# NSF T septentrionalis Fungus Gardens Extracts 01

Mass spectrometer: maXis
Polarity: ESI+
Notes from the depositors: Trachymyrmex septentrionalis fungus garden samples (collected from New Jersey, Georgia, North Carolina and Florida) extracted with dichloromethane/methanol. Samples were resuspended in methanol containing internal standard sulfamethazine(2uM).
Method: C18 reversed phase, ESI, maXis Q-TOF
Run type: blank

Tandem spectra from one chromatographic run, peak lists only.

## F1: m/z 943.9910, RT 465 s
MZ | Abundance [%]
234.1499 | 19.7
339.2956 | 10.8
374.3006 | 10.2
389.3122 | 10.6
425.1912 | 19.7
526.5067 | 11.8
529.0012 | 12.0
538.4864 | 12.6
573.0650 | 13.4
580.9479 | 11.6
649.9780 | 10.6
652.0794 | 17.9
743.8138 | 19.5
790.9838 | 17.5
795.2043 | 12.0
829.5101 | 11.4
834.6595 | 9.8
864.4001 | 10.8
870.3444 | 10.6
901.0980 | 9.8
942.1133 | 11.8
943.9883 | 100.0

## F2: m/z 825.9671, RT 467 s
MZ | Abundance [%]
247.1020 | 4.8
333.0624 | 5.0
340.8743 | 4.7
347.9666 | 8.7
351.1810 | 4.6
392.2800 | 5.6
449.9998 | 5.8
458.7387 | 4.9
469.8804 | 3.7
478.7236 | 4.8
575.1754 | 4.2
582.9370 | 4.6
583.9485 | 4.8
602.5079 | 3.8
666.8164 | 4.8
724.7986 | 3.8
727.4064 | 3.9
755.4177 | 3.7
778.6644 | 5.9
822.0084 | 7.1
823.5362 | 4.6
825.9673 | 100.0

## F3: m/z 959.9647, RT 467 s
MZ | Abundance [%]
214.1165 | 9.2
240.1803 | 10.0
303.9446 | 13.0
381.2518 | 13.5
451.2672 | 14.5
488.2572 | 16.3
502.1915 | 13.0
518.7134 | 10.5
523.2942 | 8.7
553.2130 | 9.7
637.3591 | 12.7
650.0309 | 8.6
729.4214 | 10.9
782.1852 | 9.4
796.7133 | 11.2
838.9171 | 12.2
852.9782 | 12.4
855.8440 | 8.7
890.9669 | 10.0
906.6544 | 8.7
957.9806 | 100.0
958.0958 | 13.2

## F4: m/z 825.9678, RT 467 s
MZ | Abundance [%]
193.8033 | 3.1
225.0368 | 4.4
239.0966 | 3.4
277.2473 | 3.0
364.7242 | 3.2
366.8749 | 2.8
399.0153 | 4.9
429.2870 | 3.5
431.2252 | 3.3
453.9614 | 4.5
505.3512 | 2.6
542.1372 | 2.7
549.5062 | 3.3
581.9379 | 5.4
599.1522 | 3.6
600.7549 | 3.0
609.0372 | 3.6
655.6202 | 3.6
737.9961 | 3.2
788.4195 | 2.7
822.0192 | 12.0
825.9691 | 100.0

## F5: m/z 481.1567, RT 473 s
MZ | Abundance [%]
223.0621 | 39.4
224.0644 | 8.0
225.0439 | 86.1
226.0466 | 17.9
227.0232 | 24.0
243.0504 | 4.6
268.9823 | 10.9
271.0576 | 6.7
281.0500 | 12.6
282.0525 | 12.3
285.0106 | 13.3
286.0059 | 6.4
287.0068 | 5.1
299.0640 | 100.0
300.0621 | 35.6
301.0574 | 18.7
303.0207 | 6.9
355.0672 | 4.5
360.0244 | 6.5
374.1049 | 4.2
381.8477 | 4.3
418.8060 | 4.9

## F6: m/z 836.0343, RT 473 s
MZ | Abundance [%]
185.9550 | 10.3
198.8671 | 12.1
274.9539 | 11.5
285.1006 | 8.1
308.7516 | 14.1
310.7530 | 8.2
316.7834 | 6.9
371.1619 | 13.5
431.9932 | 8.2
445.2613 | 9.1
513.2349 | 13.1
519.2709 | 12.7
534.2914 | 12.2
544.0087 | 11.3
655.3749 | 7.5
660.7331 | 9.1
663.0576 | 9.9
700.0741 | 9.4
779.4689 | 7.8
807.9977 | 100.0
808.8563 | 8.0
808.9979 | 42.8

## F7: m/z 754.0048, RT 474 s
MZ | Abundance [%]
290.9282 | 7.4
312.9962 | 7.2
329.2607 | 8.3
346.1046 | 7.1
357.0731 | 11.5
367.2399 | 7.3
379.1982 | 10.3
386.9371 | 7.8
454.8871 | 9.1
469.8103 | 7.6
475.9957 | 8.0
479.1793 | 9.1
516.9506 | 10.9
559.9290 | 8.4
566.0910 | 9.5
579.9499 | 9.1
616.4711 | 8.1
631.1747 | 9.0
708.0450 | 11.3
711.9592 | 100.0
712.9621 | 19.5
713.9506 | 55.0

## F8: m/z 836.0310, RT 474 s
MZ | Abundance [%]
209.1181 | 14.7
306.7630 | 16.1
313.1960 | 14.5
406.1404 | 16.9
427.2498 | 12.1
498.3770 | 11.6
507.4109 | 10.8
539.5353 | 10.9
558.3038 | 11.3
561.5308 | 16.2
577.6695 | 15.7
634.2335 | 11.3
637.3015 | 10.4
675.9733 | 22.7
680.3590 | 15.0
686.2266 | 10.9
711.0107 | 14.0
754.5662 | 14.9
807.9999 | 100.0
808.1133 | 10.9
809.0054 | 11.3
836.0328 | 59.8

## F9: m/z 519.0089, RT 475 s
MZ | Abundance [%]
196.8639 | 84.2
222.0346 | 62.3
239.1106 | 71.1
276.9699 | 100.0
296.7795 | 57.0
309.2760 | 71.9
312.9659 | 80.7
367.0470 | 71.9
368.7941 | 54.4
374.9821 | 50.9
390.2685 | 73.7
390.8284 | 60.5
404.4715 | 94.7
405.2653 | 52.6
425.0790 | 59.7
426.0978 | 48.2
432.4905 | 85.9
442.4877 | 63.2
444.8575 | 52.6
460.3319 | 49.1
463.3372 | 54.4
498.9921 | 78.9

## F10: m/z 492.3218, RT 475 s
MZ | Abundance [%]
216.0628 | 4.3
217.9582 | 10.3
251.0473 | 61.9
251.9872 | 13.1
252.0591 | 15.4
277.8564 | 12.6
283.0584 | 10.1
287.8301 | 10.3
298.3465 | 14.7
307.1091 | 100.0
308.1084 | 7.3
341.1326 | 10.6
363.1671 | 32.6
364.1787 | 14.9
364.2586 | 6.5
367.2188 | 9.4
415.0771 | 8.8
419.2164 | 11.8
489.3069 | 15.9

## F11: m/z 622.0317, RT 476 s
MZ | Abundance [%]
244.9994 | 9.7
251.1357 | 24.0
268.9607 | 10.6
272.8222 | 11.9
281.8964 | 11.9
288.0056 | 16.7
292.9753 | 10.6
317.0244 | 11.4
349.9931 | 11.0
397.3066 | 9.7
398.9293 | 10.2
427.0847 | 10.8
464.8549 | 9.9
466.9305 | 11.4
476.2341 | 15.7
526.1835 | 10.2
538.0057 | 20.8
540.0214 | 27.7
592.2626 | 9.9
607.1879 | 13.8
619.4257 | 9.9
622.0366 | 100.0

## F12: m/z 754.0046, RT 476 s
MZ | Abundance [%]
219.0720 | 12.4
266.9706 | 19.0
287.9574 | 10.6
295.2625 | 10.8
315.1408 | 11.2
368.7292 | 12.1
371.9598 | 14.0
373.2663 | 12.1
393.2950 | 13.5
419.0063 | 13.4
420.6719 | 13.7
425.1129 | 11.2
451.9528 | 10.8
520.2917 | 13.2
579.9384 | 18.1
613.1350 | 10.8
624.3498 | 14.9
631.1186 | 12.1
711.9590 | 100.0
712.9498 | 18.0
712.9973 | 20.9
713.9510 | 32.7

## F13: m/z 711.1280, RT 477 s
MZ | Abundance [%]
254.8186 | 9.0
299.0310 | 17.7
320.9410 | 11.1
343.2489 | 14.3
352.1406 | 9.4
402.9983 | 9.6
409.0130 | 13.8
415.0308 | 12.4
416.9970 | 13.0
418.0641 | 14.3
418.9906 | 9.0
420.9903 | 10.9
457.2396 | 12.4
467.2361 | 14.3
489.0536 | 11.2
551.4850 | 8.8
655.3741 | 8.8
693.1021 | 9.6
693.1378 | 12.5
707.4072 | 22.2
707.4547 | 9.8
711.1235 | 100.0

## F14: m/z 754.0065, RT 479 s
MZ | Abundance [%]
273.2110 | 6.1
274.9210 | 8.6
357.9319 | 10.2
383.1800 | 6.8
388.8152 | 8.6
411.3269 | 7.1
423.1966 | 10.2
424.3147 | 6.6
430.2877 | 12.1
469.3312 | 6.3
472.0846 | 9.8
530.0328 | 6.8
611.1745 | 7.0
627.3672 | 8.2
635.9588 | 6.5
678.1532 | 7.7
711.9515 | 100.0
712.3976 | 7.2
712.9623 | 25.9
713.9575 | 46.4
714.9698 | 9.4
715.4317 | 6.6

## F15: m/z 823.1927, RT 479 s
MZ | Abundance [%]
205.0754 | 29.4
239.2322 | 28.3
280.8955 | 26.2
305.0629 | 25.5
341.2358 | 21.3
363.1521 | 32.9
422.9462 | 23.8
431.3218 | 34.6
448.9586 | 21.3
454.1851 | 25.5
462.2581 | 30.1
494.0236 | 19.6
505.2112 | 19.2
523.4805 | 52.4
554.0129 | 100.0
555.0114 | 25.5
592.2458 | 27.6
600.0527 | 29.7
640.2233 | 22.4
653.7253 | 19.9
666.0482 | 28.0
695.9716 | 23.8

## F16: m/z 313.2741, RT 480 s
MZ | Abundance [%]
207.0296 | 6.5
209.0106 | 7.2
223.0410 | 12.4
225.0400 | 15.1
226.0436 | 14.6
229.0200 | 8.3
239.1400 | 7.0
247.0153 | 10.9
248.9856 | 29.6
251.2270 | 11.2
255.2069 | 11.3
265.0190 | 47.9
267.0013 | 85.6
268.0126 | 6.4
268.9770 | 9.8
281.0541 | 21.9
283.0325 | 100.0
284.0306 | 9.9
285.0075 | 9.8
299.0634 | 64.7
300.0635 | 25.5
301.0982 | 9.4

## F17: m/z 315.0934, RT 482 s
MZ | Abundance [%]
207.0329 | 13.6
225.0449 | 39.1
226.0444 | 13.7
227.0203 | 7.5
229.0033 | 9.3
248.9871 | 18.8
265.0189 | 32.9
266.0211 | 9.0
266.9990 | 92.4
267.9990 | 31.5
269.0007 | 15.3
269.9947 | 4.6
281.0520 | 26.5
282.0483 | 8.1
283.0298 | 100.0
284.0304 | 27.1
284.0662 | 5.0
285.0249 | 15.8
286.0298 | 11.3
299.0623 | 62.8
300.0606 | 25.7
301.0576 | 17.1

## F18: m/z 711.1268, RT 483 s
MZ | Abundance [%]
223.0623 | 4.8
225.0605 | 4.5
227.0389 | 3.8
239.0997 | 4.1
285.0123 | 4.8
301.0633 | 3.1
303.0497 | 3.7
326.9660 | 4.5
343.0112 | 3.3
343.9935 | 3.1
346.9735 | 6.1
355.0738 | 4.4
357.0692 | 3.6
359.0472 | 6.9
361.0237 | 8.3
402.0039 | 3.9
403.9823 | 3.7
416.0382 | 7.8
417.0340 | 13.4
418.0378 | 5.9
420.9881 | 4.4
711.1268 | 100.0

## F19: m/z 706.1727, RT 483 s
MZ | Abundance [%]
223.0648 | 94.9
224.0577 | 15.1
285.0106 | 100.0
286.0056 | 29.1
299.0628 | 32.4
301.0374 | 20.8
303.0197 | 38.4
327.9751 | 20.4
341.0171 | 55.8
344.9754 | 61.3
355.0734 | 62.8
356.0719 | 43.0
357.0664 | 21.8
359.0274 | 99.6
360.0259 | 22.6
400.9785 | 33.9
415.0356 | 64.2
416.0322 | 50.3
417.0341 | 38.6
418.9913 | 20.9
433.0516 | 21.4
489.0547 | 21.1

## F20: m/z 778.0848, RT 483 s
MZ | Abundance [%]
240.0960 | 11.0
306.1342 | 9.0
416.0438 | 10.1
430.6855 | 7.1
448.5032 | 9.9
497.0198 | 6.8
513.3147 | 7.1
523.4767 | 8.5
544.3438 | 11.9
554.0092 | 7.1
559.2435 | 7.9
567.0450 | 9.3
602.9067 | 10.1
617.0258 | 8.0
634.1855 | 6.7
693.9121 | 9.4
694.0007 | 100.0
694.9996 | 23.4
703.2532 | 9.9
716.0404 | 6.9
722.1952 | 6.9
739.4637 | 6.5

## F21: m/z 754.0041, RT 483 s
MZ | Abundance [%]
271.2379 | 10.7
319.0022 | 14.1
343.8934 | 6.6
426.1152 | 6.1
430.7104 | 7.7
445.1968 | 9.9
451.0199 | 10.9
475.3016 | 5.5
479.2155 | 6.7
485.1621 | 12.9
539.0120 | 8.8
558.2245 | 8.3
590.4968 | 8.7
673.3506 | 7.0
675.9742 | 10.4
681.0295 | 7.7
701.0211 | 7.8
708.0308 | 10.4
711.9562 | 100.0
712.9756 | 12.1
713.9540 | 24.7
714.9755 | 6.9

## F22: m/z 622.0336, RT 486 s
MZ | Abundance [%]
180.1030 | 7.2
269.9393 | 7.6
280.1436 | 11.9
290.0054 | 8.6
295.0079 | 9.4
297.0930 | 10.7
311.0315 | 6.4
334.9438 | 5.7
345.2442 | 8.8
386.9980 | 7.6
455.9753 | 7.1
471.2268 | 7.5
488.2766 | 8.4
540.0142 | 16.7
559.0209 | 17.3
563.2418 | 6.7
591.1049 | 7.3
619.3768 | 6.9
619.4596 | 8.3
619.5695 | 7.8
620.3842 | 8.3
622.0258 | 100.0

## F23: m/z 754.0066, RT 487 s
MZ | Abundance [%]
229.1928 | 7.2
231.1029 | 5.8
296.1410 | 5.9
325.2036 | 6.4
368.9584 | 5.9
383.3338 | 6.4
411.7259 | 8.5
430.6915 | 10.5
453.2440 | 5.9
465.9231 | 6.8
529.1223 | 6.4
554.0880 | 5.9
580.0042 | 6.8
581.5461 | 8.0
638.3653 | 7.4
695.5441 | 5.9
710.5216 | 6.4
711.9565 | 100.0
712.9592 | 15.6
713.9590 | 22.9
714.9575 | 15.5
720.3951 | 5.8

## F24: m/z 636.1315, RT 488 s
MZ | Abundance [%]
228.0399 | 6.1
282.0583 | 8.6
300.0540 | 7.4
300.1741 | 6.4
301.0617 | 18.6
336.9335 | 5.8
348.2761 | 6.3
352.1403 | 6.1
357.0813 | 12.9
358.0646 | 6.4
362.0215 | 6.2
372.7145 | 5.6
389.1554 | 5.9
430.0983 | 6.4
434.0802 | 6.4
443.1047 | 5.9
498.0293 | 5.9
533.1443 | 6.4
543.1025 | 5.3
545.9703 | 7.9
633.3892 | 5.5
636.1332 | 100.0

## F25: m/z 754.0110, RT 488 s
MZ | Abundance [%]
335.9000 | 6.8
370.9020 | 6.6
384.0115 | 7.4
402.1964 | 8.3
425.2365 | 7.6
438.3222 | 6.2
463.7429 | 7.6
483.2912 | 7.1
490.0252 | 7.9
491.0214 | 7.1
512.4332 | 6.8
560.9309 | 8.2
567.2203 | 8.3
613.4857 | 9.9
635.2714 | 6.1
675.9823 | 6.5
711.9510 | 100.0
712.9399 | 16.7
713.9546 | 39.9
714.9668 | 12.4
751.5269 | 6.5
752.1589 | 7.1

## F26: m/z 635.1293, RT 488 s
MZ | Abundance [%]
207.0379 | 3.4
209.0205 | 3.6
225.0678 | 5.4
228.0390 | 3.9
245.0336 | 3.4
265.9599 | 3.4
286.0279 | 3.4
287.0068 | 8.4
299.0596 | 8.2
300.0604 | 7.0
301.0603 | 16.9
302.0619 | 9.3
306.7599 | 4.0
343.0184 | 5.9
355.0759 | 8.5
356.0665 | 10.8
357.0652 | 16.1
358.0724 | 9.2
371.1156 | 3.2
430.0862 | 4.8
633.4046 | 3.7
635.1270 | 100.0

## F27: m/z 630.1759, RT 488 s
MZ | Abundance [%]
207.0297 | 8.8
223.0636 | 42.2
224.0614 | 11.5
225.0458 | 32.6
226.0608 | 9.0
227.0281 | 9.2
281.0517 | 16.7
285.0092 | 25.0
297.0874 | 9.6
299.0639 | 100.0
300.0591 | 20.6
301.0623 | 25.8
303.0158 | 8.5
326.9679 | 8.1
355.0732 | 89.4
356.0687 | 51.6
357.0663 | 26.9
359.0345 | 14.2
360.0316 | 10.9
372.1149 | 7.3
373.0819 | 10.8
429.0911 | 17.9

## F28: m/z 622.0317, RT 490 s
MZ | Abundance [%]
227.0522 | 5.1
229.0981 | 4.0
269.9359 | 6.8
272.8684 | 4.4
275.0721 | 6.0
328.7626 | 3.9
365.2216 | 8.2
376.3197 | 5.7
381.2188 | 5.9
389.3603 | 6.2
403.1654 | 5.1
424.3317 | 4.4
441.0140 | 6.5
455.9880 | 7.6
466.9349 | 4.6
471.1171 | 7.6
471.2083 | 4.3
477.9899 | 10.6
539.9976 | 10.8
557.0547 | 4.7
619.3031 | 9.2
622.0266 | 100.0

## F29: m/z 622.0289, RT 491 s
MZ | Abundance [%]
233.0754 | 7.5
266.0428 | 3.4
353.3002 | 5.0
477.0011 | 9.0
523.4688 | 18.2
539.9387 | 3.9
540.0000 | 20.6
541.0198 | 11.0
619.1142 | 2.8
619.3503 | 7.0
622.0355 | 100.0

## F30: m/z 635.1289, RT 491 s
MZ | Abundance [%]
223.0582 | 19.0
225.0414 | 7.3
241.0937 | 5.5
244.0884 | 9.2
250.8035 | 8.3
272.2466 | 8.9
283.0469 | 6.5
299.0614 | 17.8
301.0584 | 11.2
346.9897 | 7.3
356.0669 | 12.7
357.0691 | 6.2
358.0542 | 8.3
358.0870 | 14.5
359.0302 | 7.6
375.0857 | 8.6
379.3016 | 9.0
415.2419 | 7.1
430.0753 | 5.1
593.7974 | 6.5
618.1123 | 5.3
635.1254 | 100.0

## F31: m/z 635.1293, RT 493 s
MZ | Abundance [%]
268.9877 | 5.6
283.0429 | 4.0
286.0160 | 4.8
287.0161 | 9.9
288.0069 | 4.2
299.0593 | 6.2
300.0732 | 7.6
301.0557 | 15.6
301.2124 | 4.3
302.0602 | 4.4
355.0724 | 15.4
356.0654 | 13.1
357.0670 | 29.1
358.0640 | 9.7
359.0327 | 5.5
359.0680 | 6.0
361.0310 | 4.1
363.0264 | 4.3
373.0803 | 4.2
449.2638 | 5.4
617.1127 | 5.2
635.1300 | 100.0

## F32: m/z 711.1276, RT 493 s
MZ | Abundance [%]
225.0654 | 13.2
226.0596 | 8.7
227.0176 | 6.5
229.0162 | 8.5
268.9815 | 6.4
300.0640 | 11.7
302.0607 | 6.7
327.9620 | 8.1
357.0645 | 14.9
359.0420 | 7.9
360.0286 | 13.1
361.0240 | 18.7
361.0650 | 6.1
362.0247 | 11.9
403.9993 | 6.0
417.0430 | 13.7
418.0302 | 7.8
418.9919 | 6.0
632.2485 | 7.6
693.1233 | 6.2
694.3730 | 6.6
711.1243 | 100.0

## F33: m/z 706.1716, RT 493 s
MZ | Abundance [%]
223.0609 | 16.4
243.0995 | 13.4
281.0512 | 15.4
285.0003 | 19.8
299.0626 | 41.1
324.9863 | 16.8
326.9603 | 15.1
341.0187 | 28.1
344.9771 | 14.0
355.0699 | 41.9
356.0691 | 15.6
357.0563 | 32.3
357.0696 | 33.7
358.0497 | 22.3
359.0296 | 100.0
360.0293 | 39.5
361.0191 | 13.5
415.0351 | 24.8
416.0430 | 25.1
417.0386 | 26.8
433.0425 | 17.8
489.0520 | 17.8

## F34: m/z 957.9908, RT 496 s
MZ | Abundance [%]
201.0175 | 13.6
321.8690 | 12.7
378.1393 | 9.5
418.9824 | 10.8
429.1422 | 16.6
471.1569 | 11.9
515.2245 | 20.9
560.6239 | 17.9
563.4816 | 10.1
580.5398 | 9.9
589.0109 | 14.1
592.0275 | 22.2
605.4973 | 11.2
714.1581 | 17.3
791.0817 | 20.1
882.3842 | 9.1
937.8587 | 13.2
937.9744 | 10.8
939.8805 | 9.5
940.8583 | 10.6
943.9738 | 18.4
958.0004 | 100.0

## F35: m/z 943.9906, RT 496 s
MZ | Abundance [%]
349.2758 | 19.5
384.0703 | 12.5
451.3047 | 12.7
457.8485 | 10.3
459.0138 | 11.7
534.9676 | 9.3
544.4109 | 10.7
628.1549 | 10.3
668.1846 | 11.9
681.6003 | 8.3
691.0175 | 16.1
709.5647 | 12.9
762.5082 | 8.1
809.1431 | 9.7
816.9404 | 11.7
862.1078 | 16.5
940.1138 | 8.1
941.1272 | 10.7
941.1743 | 12.3
941.5124 | 10.5
941.8878 | 14.5
943.9882 | 100.0

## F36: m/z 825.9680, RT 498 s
MZ | Abundance [%]
194.9444 | 4.5
237.2302 | 3.3
253.1349 | 3.9
354.0581 | 4.8
407.0491 | 3.7
426.7947 | 3.6
454.2251 | 3.3
469.2885 | 3.1
489.3177 | 4.7
506.7560 | 3.9
549.2288 | 3.1
549.4872 | 4.5
563.5005 | 3.7
564.9227 | 3.2
590.4782 | 3.1
621.5420 | 4.3
695.9556 | 3.1
720.0320 | 4.6
767.4566 | 4.2
777.6439 | 3.3
823.0142 | 7.2
825.9631 | 100.0

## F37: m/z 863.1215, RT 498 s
MZ | Abundance [%]
211.0103 | 10.1
291.1360 | 9.4
341.1750 | 9.2
355.9368 | 8.3
356.0848 | 10.1
402.9680 | 10.2
450.0323 | 9.6
462.9555 | 9.6
466.2275 | 10.6
480.0896 | 10.5
491.2420 | 7.4
521.1499 | 9.2
534.9748 | 15.6
553.0233 | 7.7
602.0728 | 10.9
602.4062 | 8.4
617.4872 | 8.0
625.0450 | 9.5
807.0500 | 9.1
819.3716 | 7.0
861.1609 | 19.1
863.1297 | 100.0

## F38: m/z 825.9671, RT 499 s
MZ | Abundance [%]
237.2230 | 6.6
239.1015 | 7.6
249.9300 | 6.5
263.8973 | 8.7
297.1305 | 8.2
317.0330 | 8.8
357.1274 | 7.4
415.1493 | 7.0
435.7983 | 6.4
491.0436 | 7.5
509.0672 | 7.5
514.2052 | 10.3
536.9562 | 8.4
555.0037 | 7.3
564.5132 | 7.1
590.2864 | 7.4
661.4771 | 9.3
717.4265 | 6.9
747.0138 | 7.2
822.0301 | 13.4
823.0084 | 9.1
825.9690 | 100.0

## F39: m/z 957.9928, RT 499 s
MZ | Abundance [%]
297.1295 | 11.4
355.1787 | 13.8
399.9748 | 17.9
492.1603 | 21.5
562.1314 | 10.8
576.0259 | 17.4
579.4114 | 12.6
588.3290 | 14.4
597.1966 | 17.4
607.3519 | 11.2
618.5826 | 13.6
645.1771 | 10.3
664.2244 | 13.0
693.4344 | 14.4
715.3665 | 12.6
725.5459 | 11.0
726.9431 | 10.3
804.5052 | 14.8
881.1083 | 10.8
896.4474 | 11.2
938.8559 | 21.3
957.9920 | 100.0

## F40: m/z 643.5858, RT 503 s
MZ | Abundance [%]
292.9406 | 8.5
300.9348 | 7.5
303.0229 | 13.9
314.1567 | 19.0
330.2475 | 7.6
333.1850 | 9.1
369.0905 | 11.5
373.2510 | 8.2
379.9468 | 8.9
391.3005 | 100.0
392.3075 | 32.0
393.3001 | 14.2
407.3086 | 17.2
408.2993 | 10.5
498.3612 | 11.8
507.2283 | 9.9
517.3390 | 11.8
524.4749 | 11.4
531.3204 | 7.8
625.2412 | 9.8
640.1144 | 7.9
643.5856 | 11.1

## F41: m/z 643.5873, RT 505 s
MZ | Abundance [%]
250.1758 | 2.1
337.1107 | 2.3
371.0762 | 2.1
389.2943 | 4.1
391.3053 | 100.0
392.3077 | 25.5
393.3040 | 9.8
407.2999 | 9.0
409.2995 | 3.0
523.4722 | 3.2
641.4120 | 2.5
643.5887 | 21.3

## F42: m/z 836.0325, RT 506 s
MZ | Abundance [%]
237.1101 | 9.0
239.1044 | 10.6
250.1789 | 8.8
298.1503 | 9.7
320.7731 | 9.6
341.2552 | 12.9
365.0205 | 12.4
441.1010 | 7.9
450.9031 | 7.5
471.1249 | 8.8
488.3474 | 9.0
497.3449 | 8.3
524.1760 | 8.9
525.4788 | 10.3
571.1598 | 14.0
658.5316 | 9.9
675.9729 | 11.7
676.0049 | 8.9
686.6343 | 7.6
808.0070 | 100.0
809.0052 | 23.0
836.0303 | 66.4

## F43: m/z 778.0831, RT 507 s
MZ | Abundance [%]
193.0038 | 13.4
222.9058 | 11.3
239.0902 | 16.5
282.9343 | 11.2
299.0594 | 26.3
303.2238 | 13.0
317.1233 | 12.0
355.0626 | 27.9
356.0710 | 10.5
400.9739 | 9.8
418.9893 | 17.5
429.0919 | 15.4
431.0611 | 12.0
449.9534 | 11.5
487.0692 | 11.2
489.0598 | 12.7
495.3165 | 12.5
504.3403 | 9.9
524.4632 | 11.5
609.1276 | 9.5
693.9858 | 100.0
694.9980 | 24.9

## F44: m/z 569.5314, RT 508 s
MZ | Abundance [%]
204.0615 | 4.8
295.2864 | 4.4
300.2456 | 4.1
313.2003 | 5.3
313.2887 | 7.2
317.2515 | 14.3
319.2846 | 4.7
331.2107 | 12.4
331.3058 | 4.8
332.3101 | 7.4
337.1097 | 4.2
371.9503 | 3.1
453.9505 | 5.9
455.2134 | 3.9
473.9573 | 3.1
481.2520 | 2.9
482.3265 | 5.3
551.5223 | 4.4
553.5257 | 5.5
554.7684 | 3.5
555.3852 | 5.8
569.5324 | 100.0

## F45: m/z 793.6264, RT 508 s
MZ | Abundance [%]
178.1203 | 12.8
221.1755 | 31.5
232.9815 | 12.2
236.1584 | 27.0
250.1768 | 100.0
250.2107 | 18.8
253.1684 | 21.7
302.9335 | 11.3
307.1962 | 11.7
333.2791 | 12.3
392.1087 | 11.0
407.2983 | 9.9
411.3054 | 14.6
413.2706 | 10.4
460.1815 | 9.8
549.4852 | 9.5
551.5103 | 11.1
606.5583 | 13.0
625.2064 | 13.1
749.9373 | 16.3
789.5663 | 9.6
791.5094 | 12.8

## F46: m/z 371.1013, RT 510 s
MZ | Abundance [%]
250.9676 | 6.5
265.0180 | 3.7
266.9994 | 39.6
267.9941 | 9.7
268.9786 | 47.9
269.9801 | 7.3
271.9713 | 2.4
281.0515 | 19.0
282.0589 | 2.8
283.0342 | 8.6
285.0096 | 100.0
286.0112 | 27.1
287.0079 | 12.6
299.0614 | 53.4
300.0632 | 8.8
301.0611 | 5.4
303.0224 | 17.7
304.0210 | 6.6
305.0174 | 3.5
305.9846 | 2.6
314.8610 | 2.3
341.0325 | 2.7

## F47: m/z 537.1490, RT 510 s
MZ | Abundance [%]
207.0322 | 8.3
223.0644 | 41.1
224.0638 | 8.9
225.0437 | 52.6
226.0432 | 12.0
227.0228 | 7.2
227.0381 | 6.7
266.9990 | 28.1
267.9975 | 6.3
268.9796 | 14.5
281.0522 | 22.7
285.0097 | 99.6
286.0103 | 21.3
287.0078 | 10.1
299.0633 | 71.0
300.0627 | 13.8
301.0604 | 9.1
303.0211 | 15.6
355.0697 | 100.0
356.0718 | 34.4
357.0685 | 18.6
373.0824 | 12.7

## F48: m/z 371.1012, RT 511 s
MZ | Abundance [%]
250.9628 | 2.9
265.0203 | 4.0
266.9995 | 32.3
267.9990 | 9.1
268.9783 | 36.6
269.9822 | 7.1
270.9760 | 8.4
281.0514 | 10.3
282.0534 | 3.1
283.0346 | 8.5
285.0105 | 100.0
286.0097 | 26.6
287.0090 | 8.9
288.0038 | 2.4
299.0614 | 51.1
300.0646 | 6.9
301.0588 | 4.1
303.0213 | 27.2
304.0184 | 6.0

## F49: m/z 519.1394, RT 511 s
MZ | Abundance [%]
207.0304 | 8.2
239.0907 | 8.2
240.0921 | 6.1
263.1285 | 5.5
266.9969 | 8.5
268.0110 | 5.8
281.0531 | 30.5
282.0574 | 9.3
284.0389 | 6.4
299.0623 | 100.0
300.0621 | 27.0
301.0617 | 14.9
328.9706 | 6.7
344.9758 | 21.1
345.9785 | 5.0
346.9795 | 6.8
350.7835 | 8.2
359.0294 | 11.1
362.9820 | 5.3
401.0046 | 9.9
416.0332 | 5.3
517.3312 | 7.8

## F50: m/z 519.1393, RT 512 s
MZ | Abundance [%]
203.1370 | 10.6
223.0629 | 10.8
225.0407 | 13.5
225.1180 | 9.1
227.0174 | 10.6
239.0936 | 19.9
281.0502 | 27.5
283.0267 | 38.1
299.0652 | 100.0
300.0626 | 30.5
301.0613 | 16.6
302.0619 | 13.7
313.2712 | 9.0
326.9721 | 16.7
328.9659 | 9.7
344.9714 | 23.4
345.9822 | 9.0
352.9756 | 9.7
362.9935 | 8.2
399.0062 | 9.8
407.2318 | 9.6
483.3809 | 10.8

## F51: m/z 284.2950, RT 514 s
MZ | Abundance [%]
172.1646 | 8.7
214.2184 | 4.4
221.2221 | 8.6
228.2326 | 4.4
239.0029 | 3.6
244.1451 | 3.0
256.0901 | 4.9
284.2962 | 100.0

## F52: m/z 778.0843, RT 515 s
MZ | Abundance [%]
198.8574 | 7.6
223.0681 | 7.2
226.0227 | 7.0
237.9478 | 7.4
261.0324 | 6.9
277.1404 | 10.0
355.0655 | 7.3
387.2748 | 9.5
455.2845 | 7.8
474.9944 | 10.6
491.0388 | 7.4
508.2726 | 7.0
549.2061 | 8.3
561.9800 | 9.4
564.1052 | 9.0
589.5101 | 8.1
615.0555 | 9.7
648.1691 | 10.0
655.0327 | 9.2
693.9935 | 100.0
695.0123 | 12.1
717.5370 | 7.8

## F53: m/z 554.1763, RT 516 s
MZ | Abundance [%]
223.0625 | 35.3
225.0394 | 41.2
226.0396 | 11.8
227.0237 | 15.9
238.9576 | 13.0
281.0528 | 30.0
285.0073 | 70.9
285.0521 | 15.9
286.0081 | 13.8
287.0088 | 26.8
293.1013 | 11.1
299.0600 | 85.6
300.0577 | 18.7
303.0244 | 19.4
308.9749 | 13.0
355.0682 | 100.0
357.0815 | 18.7
359.0212 | 22.1
364.8418 | 13.7
373.0816 | 16.6
410.2917 | 12.2
551.6300 | 34.4

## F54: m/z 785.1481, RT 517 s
MZ | Abundance [%]
217.8873 | 5.2
223.0772 | 7.4
224.0650 | 9.6
227.0267 | 5.8
299.0590 | 13.5
302.0611 | 6.1
326.9710 | 8.4
344.9790 | 11.5
364.2830 | 6.6
400.9970 | 6.8
418.0379 | 6.4
440.2670 | 5.7
492.0650 | 5.4
530.7681 | 5.2
553.8896 | 7.8
555.3270 | 8.4
567.0534 | 5.3
599.5099 | 7.2
680.9388 | 5.3
763.9993 | 5.3
783.3246 | 5.6
785.1503 | 100.0

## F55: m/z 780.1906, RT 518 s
MZ | Abundance [%]
223.0623 | 43.7
281.0540 | 20.7
285.0108 | 29.6
299.0596 | 42.4
301.0425 | 16.9
303.0220 | 15.8
341.0186 | 23.3
344.9738 | 19.3
355.0743 | 54.8
356.0674 | 15.9
357.0531 | 35.4
359.0306 | 100.0
360.0274 | 28.0
400.9824 | 20.3
401.9885 | 14.0
415.0376 | 92.7
416.0405 | 31.5
417.0378 | 37.3
418.9951 | 21.3
431.0783 | 13.9
489.0536 | 24.4
693.9896 | 78.3

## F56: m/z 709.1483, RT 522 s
MZ | Abundance [%]
235.0252 | 11.5
249.9380 | 10.9
284.0192 | 9.2
300.0765 | 9.2
301.1414 | 9.1
331.2909 | 15.8
358.0721 | 13.5
359.0390 | 9.8
390.2187 | 12.5
401.3271 | 12.4
430.0850 | 15.9
449.2727 | 13.4
457.2889 | 12.9
501.8679 | 11.2
521.4246 | 12.9
549.1714 | 15.1
581.2800 | 11.6
586.3797 | 9.8
663.5727 | 15.5
706.4520 | 15.3
707.4055 | 9.5
709.1410 | 100.0

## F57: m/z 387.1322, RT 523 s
MZ | Abundance [%]
207.0788 | 4.2
209.0123 | 4.7
225.0408 | 4.0
226.0428 | 3.7
248.9847 | 7.4
265.0194 | 5.0
266.0148 | 9.0
267.0029 | 7.7
268.0002 | 8.5
268.9717 | 3.5
272.0401 | 3.4
281.0506 | 20.3
282.0524 | 5.9
283.0352 | 21.5
285.0149 | 6.6
297.7038 | 4.3
299.0616 | 100.0
299.1293 | 6.9
300.0589 | 33.9
301.0530 | 5.5
302.0536 | 4.6
370.3250 | 4.5

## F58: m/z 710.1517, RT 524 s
MZ | Abundance [%]
195.1702 | 4.5
208.0220 | 5.0
223.0624 | 6.4
224.0640 | 9.6
225.0371 | 9.7
257.0015 | 4.1
284.0473 | 6.5
288.0233 | 4.2
300.0659 | 9.2
301.0590 | 4.8
313.3002 | 4.8
343.0192 | 4.7
355.0675 | 21.2
356.0749 | 5.8
357.0675 | 10.5
358.0695 | 9.6
359.0654 | 5.6
360.0309 | 7.0
363.0399 | 4.6
429.0933 | 4.3
708.1620 | 3.8
710.1502 | 100.0

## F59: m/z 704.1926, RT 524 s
MZ | Abundance [%]
223.0650 | 35.9
224.0630 | 14.3
225.0431 | 33.6
226.0466 | 7.3
227.0253 | 10.2
281.0502 | 19.2
285.0077 | 18.8
297.0910 | 7.5
299.0627 | 77.3
300.0613 | 20.6
301.0608 | 6.6
341.0184 | 9.9
355.0689 | 100.0
356.0704 | 29.4
357.0682 | 26.3
358.0649 | 8.1
359.0292 | 28.7
360.0306 | 8.5
361.0220 | 7.1
373.0786 | 9.0
429.0875 | 38.0
430.0872 | 7.6

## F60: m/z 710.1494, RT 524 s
MZ | Abundance [%]
225.0402 | 5.9
225.0632 | 6.2
283.0690 | 4.1
286.0155 | 3.9
294.2745 | 3.9
299.0702 | 4.9
300.0699 | 11.2
301.0646 | 9.5
302.0839 | 5.0
303.0629 | 5.3
313.2991 | 3.8
355.0742 | 8.1
356.0887 | 4.0
357.0614 | 10.7
358.0745 | 6.8
359.0595 | 4.5
360.0308 | 7.1
360.0769 | 4.4
386.2257 | 3.9
433.0813 | 5.4
707.1617 | 4.4
710.1478 | 100.0

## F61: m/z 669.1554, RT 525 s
MZ | Abundance [%]
223.0646 | 24.4
226.0406 | 13.7
268.9735 | 13.2
281.0490 | 19.4
283.0215 | 15.8
285.0116 | 54.6
299.0596 | 99.2
300.0643 | 17.0
303.0163 | 53.3
355.0712 | 100.0
356.0655 | 21.0
357.0741 | 13.7
357.1924 | 15.8
359.0232 | 15.1
372.1013 | 17.2
429.0752 | 15.3
462.3828 | 14.3
508.1726 | 14.0
581.9836 | 16.2
582.4290 | 16.4
599.9542 | 12.4
665.0015 | 12.4

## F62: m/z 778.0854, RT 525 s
MZ | Abundance [%]
173.0867 | 8.9
200.8582 | 7.6
221.0842 | 7.8
223.0646 | 8.5
285.0024 | 12.6
299.0657 | 11.9
303.0147 | 8.6
326.2668 | 9.0
341.0174 | 10.5
342.0138 | 10.2
355.0651 | 13.0
357.0547 | 9.4
359.0240 | 10.0
415.0378 | 20.3
416.0372 | 9.4
419.0008 | 11.2
462.9473 | 7.6
523.4954 | 8.5
594.2032 | 8.1
677.7474 | 7.6
693.9915 | 100.0
694.9980 | 15.4

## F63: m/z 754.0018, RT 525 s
MZ | Abundance [%]
207.0603 | 10.9
226.1130 | 7.9
253.1445 | 7.1
299.1333 | 7.8
326.2860 | 9.4
387.0580 | 10.3
401.1898 | 8.0
453.0811 | 7.8
461.2101 | 8.8
474.2928 | 8.8
476.6750 | 6.8
478.9527 | 8.7
490.2203 | 7.2
536.0283 | 10.4
578.5080 | 7.8
611.5246 | 8.1
708.0105 | 7.6
711.9591 | 100.0
713.9523 | 42.3
715.4098 | 14.7
716.8113 | 8.4
751.4053 | 8.8
